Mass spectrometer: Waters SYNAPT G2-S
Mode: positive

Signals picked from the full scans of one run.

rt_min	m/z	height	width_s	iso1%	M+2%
13.70	489.267	4.4e2	7	-	-
13.70	503.291	3.5e2	1	-	-
13.71	419.224	4.4e2	1	30	-
13.71	499.296	3.3e2	1	-	-
13.71	493.260	3.4e2	5	-	-
13.71	560.302	2.8e2	2	-	-
13.72	479.280	2.6e2	1	-	-
13.72	389.214	2.3e2	1	-	-
13.72	479.259	3.8e2	2	-	-
13.73	271.203	2.6e2	6	-	-
13.73	432.206	3.4e2	6	-	-
13.74	291.138	2.4e2	5	-	-
13.74	564.323	2.5e2	2	-	-
13.75	296.194	3.7e2	4	-	-
13.76	317.702	3.4e2	2	-	-
13.76	688.159	3.2e2	2	-	-
13.76	271.203	2.8e2	1	-	-
13.76	419.235	2.3e2	3	-	-
13.77	245.066	2.7e2	7	-	-
13.77	423.259	2.3e2	3	-	-
13.77	459.279	2.7e2	4	-	-
13.77	461.233	2.4e2	6	-	-
13.78	500.299	2.4e2	3	-	-
13.78	279.094	4.5e2	3	-	-
13.78	620.304	4.3e2	2	34	-
13.79	480.268	2.9e2	3	-	-
13.79	434.262	3.7e2	4	-	-
13.80	98.976	3.2e2	3	-	-
13.81	451.248	2.7e2	4	-	-
13.81	260.668	2.7e2	2	-	-
13.82	489.259	2.4e2	6	-	-
13.82	69.034	2.4e2	2	-	-
13.82	407.219	4.3e2	2	-	-
13.82	296.192	3.3e2	3	36	-
13.82	397.281	2.9e2	2	-	-
13.83	476.250	3.8e2	6	-	-
13.83	423.253	2.7e2	4	-	-
13.84	303.070	3.6e2	1	-	-
13.84	448.248	2.8e2	3	-	-
13.84	485.284	3.1e2	3	-	-
13.85	503.291	4.0e2	6	-	-
13.85	298.110	2.8e2	3	-	-
13.85	352.201	2.5e2	4	-	-
13.89	548.303	3.7e2	4	-	-
13.89	317.703	2.5e2	3	-	-
13.89	294.671	3.2e2	3	-	-
13.90	465.248	4.3e2	2	-	-
13.90	517.304	3.3e2	5	-	-
13.90	499.296	3.1e2	6	-	-
13.90	271.206	2.7e2	2	-	-
13.90	296.195	3.8e2	3	-	-
13.90	418.190	2.4e2	1	-	-
13.90	419.218	3.8e2	2	-	-
13.90	371.200	2.4e2	2	-	-
13.91	436.252	2.9e2	1	-	-
13.91	560.300	2.6e2	4	-	-
13.91	534.289	2.3e2	6	34	-
13.91	69.035	3.1e2	1	-	-
13.91	254.665	2.7e2	3	-	-
13.91	563.323	2.9e2	2	59	-
13.91	191.147	2.5e2	2	-	-
13.92	310.190	2.5e2	1	-	-
13.93	296.191	3.9e2	2	34	-
13.93	563.315	3.2e2	1	-	-
13.94	310.192	4.0e2	1	-	-
13.94	213.161	2.5e2	4	-	-
13.94	550.315	3.4e2	4	-	-
13.94	472.285	3.2e2	2	-	-
13.95	476.280	4.6e2	11	-	-
13.95	539.250	2.7e2	2	-	-
13.95	382.291	2.5e2	10	-	-
13.95	548.303	2.6e2	2	-	-
13.95	515.291	4.1e2	4	-	-
13.95	294.695	2.4e2	4	39	-
13.96	449.231	3.9e2	1	-	-
13.96	98.976	3.5e2	10	-	-
13.96	225.160	3.2e2	5	-	-
13.96	388.195	2.6e2	1	-	-
13.96	545.308	2.3e2	2	-	-
13.97	294.670	2.3e2	3	-	-
13.98	507.315	2.7e2	3	-	-
13.98	231.638	2.5e2	3	-	-
13.98	418.190	2.5e2	2	-	-
13.98	620.309	2.6e2	5	-	-
13.99	260.665	2.9e2	2	-	-
13.99	503.294	4.3e2	3	-	-
13.99	430.240	3.9e2	2	-	-
13.99	620.301	3.7e2	3	-	-
13.99	389.211	3.6e2	9	-	-
13.99	563.315	3.5e2	3	-	-
13.99	433.167	2.6e2	2	-	-
13.99	499.301	2.5e2	3	-	-
14.00	486.283	2.3e2	5	-	-
14.00	423.258	2.3e2	2	-	-
14.01	465.248	3.7e2	2	-	-
14.01	476.241	3.0e2	2	-	-
14.01	489.271	2.9e2	3	-	-
14.02	423.300	2.4e2	3	-	-
14.02	548.298	2.3e2	3	-	-
14.02	313.214	2.9e2	1	-	-
14.02	508.330	2.7e2	2	-	-
14.02	436.245	2.6e2	4	-	-
14.02	560.307	2.3e2	2	-	-
14.03	298.109	2.4e2	3	-	-
14.03	294.217	2.3e2	4	-	-
14.04	369.287	3.0e2	5	-	-
14.04	325.197	4.5e2	4	-	-
14.04	279.094	2.8e2	3	-	-
14.04	431.240	2.7e2	5	-	-
14.04	548.303	2.3e2	1	37	-
14.04	633.386	2.4e2	8	-	-
14.06	550.317	3.4e2	5	-	-
14.06	237.636	2.5e2	2	-	-
14.06	352.199	2.4e2	1	-	-
14.06	564.329	2.3e2	6	-	-
14.07	503.308	2.8e2	2	-	-
14.07	451.250	2.6e2	3	-	-
14.07	477.185	2.3e2	5	-	-
14.10	279.093	3.1e2	6	-	-
14.10	191.146	2.4e2	3	-	-
14.10	499.303	2.3e2	3	-	-
14.11	419.238	3.4e2	5	-	-
14.11	563.309	2.3e2	4	-	-
14.12	486.282	2.3e2	5	-	-
14.12	213.161	2.7e2	2	-	-
14.12	237.636	2.5e2	1	-	-
14.12	517.308	3.1e2	2	-	-
14.12	461.234	2.6e2	1	-	-
14.12	500.298	2.5e2	5	-	-
14.12	530.292	3.1e2	4	-	-
14.12	633.393	3.0e2	5	-	-
14.12	515.289	2.7e2	1	40	-
14.13	407.221	4.5e2	6	-	-
14.13	161.027	3.0e2	2	-	-
14.13	294.695	2.3e2	6	-	-
14.13	465.253	3.7e2	7	-	-
14.13	425.217	2.8e2	2	-	-
14.13	318.201	2.5e2	2	-	-
14.14	550.315	3.8e2	5	-	-
14.14	465.246	2.9e2	2	-	-
14.14	425.212	2.9e2	1	-	-
14.15	291.138	2.3e2	2	-	-
14.15	545.316	2.3e2	2	-	-
14.15	351.240	3.2e2	6	-	-
14.15	548.301	2.4e2	6	-	-
14.15	560.300	3.6e2	2	-	-
14.15	436.240	2.7e2	3	-	-
14.16	503.290	4.4e2	6	-	-
14.16	520.326	4.1e2	2	-	-
14.16	480.274	3.3e2	3	-	-
14.17	407.223	4.3e2	8	-	-
14.17	303.073	3.2e2	2	33	-
14.18	98.976	4.3e2	5	-	-
14.18	389.183	2.8e2	1	-	-
14.18	371.204	3.4e2	2	-	-
14.18	396.252	3.4e2	10	-	-
14.18	476.256	2.6e2	1	-	-
14.18	340.227	2.5e2	2	-	-
14.18	433.209	2.8e2	3	-	-
14.18	477.191	2.3e2	2	-	-
14.19	294.692	2.9e2	2	-	-
14.19	317.698	4.3e2	2	-	-
14.19	303.069	3.4e2	5	-	-
14.19	229.054	3.0e2	3	-	-
14.20	480.266	2.7e2	2	-	-
14.20	313.214	2.7e2	2	-	-
14.20	465.257	3.7e2	3	-	-
14.20	448.248	3.3e2	1	-	-
14.20	472.283	3.3e2	8	44	-
14.20	486.285	2.8e2	1	-	-
14.20	665.317	2.3e2	4	-	-
14.20	296.693	2.8e2	1	-	-
14.20	294.670	2.7e2	1	-	-
14.20	461.233	2.3e2	4	-	-
14.21	633.387	2.6e2	2	-	-
14.21	317.702	2.7e2	4	-	-
14.21	480.273	2.5e2	1	-	-
14.21	435.260	2.5e2	2	-	-
14.22	371.200	4.3e2	10	-	-
14.22	407.219	2.9e2	3	-	-
14.22	423.297	2.6e2	7	-	-
14.22	260.666	4.5e2	1	-	-
14.22	533.293	3.1e2	1	-	-
14.23	245.068	4.1e2	3	-	-
14.23	451.247	3.5e2	7	-	-
14.24	436.249	3.1e2	1	-	-
14.24	325.199	2.7e2	2	-	-
14.24	480.264	2.7e2	1	-	-
14.24	448.252	2.3e2	3	-	-
14.25	296.193	4.4e2	5	-	-
14.25	633.389	3.8e2	1	-	-
14.25	564.332	2.9e2	12	-	-
14.25	486.280	3.2e2	7	-	-
14.25	465.244	2.4e2	5	-	-
14.26	480.269	2.7e2	1	-	-
14.26	310.691	2.6e2	2	-	-
14.27	621.304	3.6e2	2	-	-
14.27	517.303	2.4e2	2	-	-
14.27	564.368	3.6e2	2	-	-
14.27	296.694	2.5e2	6	-	-
14.27	493.258	2.5e2	1	-	-
14.28	499.299	3.6e2	2	-	-
14.28	563.324	3.3e2	4	-	-
14.29	420.233	2.4e2	2	-	-
14.29	303.073	3.3e2	4	-	-
14.29	139.122	2.7e2	1	-	-
14.29	279.095	3.9e2	12	-	-
14.29	550.322	3.5e2	2	-	-
14.29	317.702	3.5e2	5	-	-
14.29	480.267	3.3e2	10	-	-
14.29	382.291	2.5e2	2	-	-
14.29	633.392	4.3e2	4	-	-
14.29	294.221	3.6e2	7	-	-
14.29	449.233	2.8e2	6	-	-
14.29	423.299	2.3e2	5	-	-
14.30	588.378	3.3e2	3	-	-
14.34	430.243	3.4e2	2	-	-
14.34	396.249	2.9e2	3	-	-
14.35	224.177	2.6e2	2	-	-
14.35	418.234	3.8e2	6	-	-
14.35	500.282	3.0e2	4	27	-
14.35	313.213	2.6e2	4	-	-
14.35	389.180	2.3e2	6	-	-
14.35	407.218	2.9e2	5	-	-
14.35	557.302	2.5e2	1	-	-
14.36	435.233	4.6e2	2	-	-
14.36	486.285	2.5e2	6	-	-
14.36	369.289	3.4e2	1	-	-
14.36	560.302	2.3e2	4	-	-
14.37	433.208	3.1e2	1	-	-
14.37	651.299	2.8e2	2	39	-
14.37	238.140	2.4e2	2	-	-
14.37	551.282	2.4e2	2	-	-
14.38	465.251	4.1e2	3	-	-
14.38	294.217	3.4e2	1	-	-
14.38	629.361	2.7e2	1	-	-
14.38	396.251	2.7e2	4	-	-
14.38	509.322	2.3e2	2	-	-
14.39	448.248	4.0e2	2	-	-
14.39	296.697	3.3e2	2	-	-
14.40	560.302	4.4e2	2	-	-
14.40	431.223	3.2e2	2	-	-
14.40	255.168	4.2e2	1	-	-
14.40	229.053	3.3e2	2	-	-
14.40	509.327	2.3e2	2	-	-
14.40	486.279	3.1e2	2	-	-
14.41	434.264	3.8e2	9	-	-
14.41	500.299	2.6e2	2	-	-
14.41	425.216	3.0e2	3	-	-
14.41	263.077	2.4e2	1	-	-
14.42	490.267	4.0e2	1	-	-
14.42	351.240	2.7e2	3	-	-
14.43	238.137	2.3e2	3	-	-
14.43	371.205	2.3e2	1	-	-
14.43	564.328	3.2e2	2	34	-
14.43	403.258	2.9e2	3	-	-
14.43	634.397	2.3e2	2	-	-
14.44	191.147	3.7e2	1	-	-
14.44	229.051	3.6e2	14	-	-
14.44	325.213	2.9e2	4	-	-
14.44	609.392	2.8e2	4	-	-
14.44	548.304	2.8e2	3	-	-
14.44	389.184	2.7e2	2	-	-
14.45	318.201	2.4e2	2	-	-
14.45	633.390	3.8e2	2	-	-
14.45	500.279	2.6e2	5	-	-
14.45	419.223	3.5e2	6	-	-
14.45	500.300	3.3e2	2	-	-
14.45	472.279	3.2e2	1	-	-
14.46	540.250	3.6e2	2	-	-
14.46	621.296	2.3e2	5	60	-
14.46	530.291	3.6e2	7	41	-
14.47	388.198	2.5e2	2	-	-
14.47	168.619	2.6e2	4	-	-
14.47	666.314	2.4e2	7	-	-
14.47	395.260	2.4e2	2	-	-
14.47	436.240	2.9e2	2	-	-
14.47	336.229	2.4e2	3	-	-
14.48	551.282	2.9e2	2	-	-
14.48	345.708	2.6e2	3	-	-
14.48	408.253	2.3e2	4	-	-
14.48	486.277	3.6e2	2	-	-
14.48	396.250	3.2e2	6	-	-
14.49	591.379	2.5e2	2	-	-
14.49	473.286	2.7e2	11	-	-
14.49	310.694	2.4e2	8	-	-
14.52	292.203	3.1e2	4	-	-
14.52	431.225	2.6e2	5	-	-
14.52	213.160	2.7e2	7	-	-
14.55	351.242	2.6e2	3	-	-
14.56	564.331	4.1e2	3	-	-
14.56	407.220	3.9e2	2	-	-
14.56	500.283	3.5e2	8	-	-
14.56	566.333	3.2e2	3	-	-
14.56	310.691	3.8e2	3	-	-
14.56	325.214	3.2e2	1	-	-
14.56	311.196	3.1e2	6	-	-
14.56	480.271	3.0e2	7	-	-
14.56	345.710	2.9e2	1	-	-
14.56	500.294	2.4e2	1	-	-
14.57	309.186	2.6e2	1	-	-
14.58	536.299	3.4e2	6	-	-
14.58	486.287	3.2e2	2	-	-
14.58	313.215	2.8e2	1	-	-
14.58	273.665	2.7e2	2	-	-
14.58	237.633	3.7e2	2	-	-
14.58	419.223	2.6e2	7	-	-
14.59	500.299	3.6e2	2	-	-
14.59	551.317	2.8e2	2	-	-
14.59	490.264	3.9e2	1	-	-
14.59	486.273	2.6e2	3	-	-
14.59	499.290	3.9e2	2	-	-
14.59	476.252	3.5e2	3	-	-
14.60	418.236	2.4e2	3	-	-
14.60	388.183	4.1e2	2	-	-
14.60	381.256	2.4e2	1	-	-
14.60	396.249	3.3e2	5	-	-
14.61	480.266	2.8e2	2	-	-
14.61	318.201	2.7e2	3	-	-
14.61	431.221	3.1e2	3	-	-
14.61	191.147	4.0e2	1	-	-
14.61	403.260	3.9e2	3	-	-
14.61	232.137	2.5e2	4	-	-
14.61	503.285	2.3e2	3	-	-
14.62	508.328	4.2e2	6	-	-
14.62	500.279	3.3e2	3	-	-
14.62	318.197	3.9e2	1	-	-
14.62	546.308	3.3e2	5	-	-
14.63	665.319	3.7e2	1	47	-
14.63	292.204	3.4e2	4	-	-
14.63	448.249	3.3e2	5	-	-
14.63	591.375	3.4e2	3	-	-
14.63	396.254	2.8e2	1	-	-
14.63	298.108	2.4e2	3	-	-
14.63	413.313	4.1e2	4	-	-
14.63	323.199	2.3e2	2	-	-
14.64	545.293	2.7e2	5	-	-
14.65	273.168	3.7e2	3	-	-
14.65	272.165	2.5e2	2	-	-
14.65	651.304	2.3e2	3	-	-
14.65	403.256	3.6e2	3	-	-
14.65	229.051	3.1e2	1	-	-
14.65	418.236	2.3e2	2	-	-
14.66	530.294	3.1e2	3	-	-
14.66	425.215	2.5e2	3	-	-
14.68	318.201	3.0e2	3	-	-
14.68	292.206	2.6e2	2	-	-
14.68	500.276	3.0e2	3	-	-
14.68	351.239	2.8e2	2	-	-
14.68	435.255	3.6e2	2	-	-
14.68	295.192	2.5e2	3	-	-
14.68	533.292	2.4e2	7	-	-
14.69	520.332	3.9e2	3	-	-
14.69	619.371	2.7e2	1	-	-
14.69	506.273	2.4e2	3	44	-
14.69	621.301	3.9e2	2	-	-
14.69	666.321	3.0e2	1	-	-
14.69	651.298	2.8e2	2	39	-
14.69	261.167	2.4e2	2	-	-
14.69	540.249	2.3e2	1	-	-
14.70	336.229	2.5e2	6	-	-
14.70	530.289	3.4e2	6	-	-
14.70	517.309	2.9e2	3	-	-
14.70	502.294	2.6e2	2	-	-
14.71	539.245	4.3e2	6	-	-
14.71	451.248	4.1e2	8	39	-
14.71	407.223	3.9e2	1	-	-
14.71	564.323	3.0e2	2	-	-
14.71	318.204	3.2e2	1	-	-
14.71	622.298	2.4e2	2	-	-
14.71	255.170	2.4e2	1	-	-
14.72	432.202	3.7e2	1	-	-
14.72	560.303	2.5e2	7	-	-
14.72	490.267	3.8e2	5	-	-
14.72	310.695	2.7e2	5	-	-
14.72	589.383	2.3e2	3	-	-
14.72	551.280	3.1e2	4	-	-
14.72	263.077	3.1e2	6	-	-
14.72	503.291	2.9e2	1	-	-
14.72	476.249	2.9e2	5	-	-
14.72	298.111	2.3e2	1	-	-
14.73	371.200	4.6e2	12	-	-
14.73	260.668	4.0e2	2	-	-
14.73	294.671	3.9e2	2	-	-
14.73	434.261	3.7e2	1	-	-
14.73	407.219	3.2e2	2	-	-
14.73	395.266	2.4e2	4	-	-
14.73	435.238	4.2e2	1	-	-
14.73	473.286	3.2e2	3	-	-
14.73	273.168	2.4e2	5	-	-
14.73	696.433	4.7e2	1	-	-
14.74	403.257	3.2e2	1	-	-
14.74	563.320	2.8e2	6	-	-
14.74	591.380	4.6e2	8	60	-
14.74	316.706	2.7e2	3	-	-
14.74	621.312	3.5e2	5	-	-
14.74	619.375	3.4e2	6	-	-
14.75	696.440	4.7e2	3	42	-
14.75	633.381	3.5e2	3	-	-
14.75	521.325	2.8e2	4	-	-
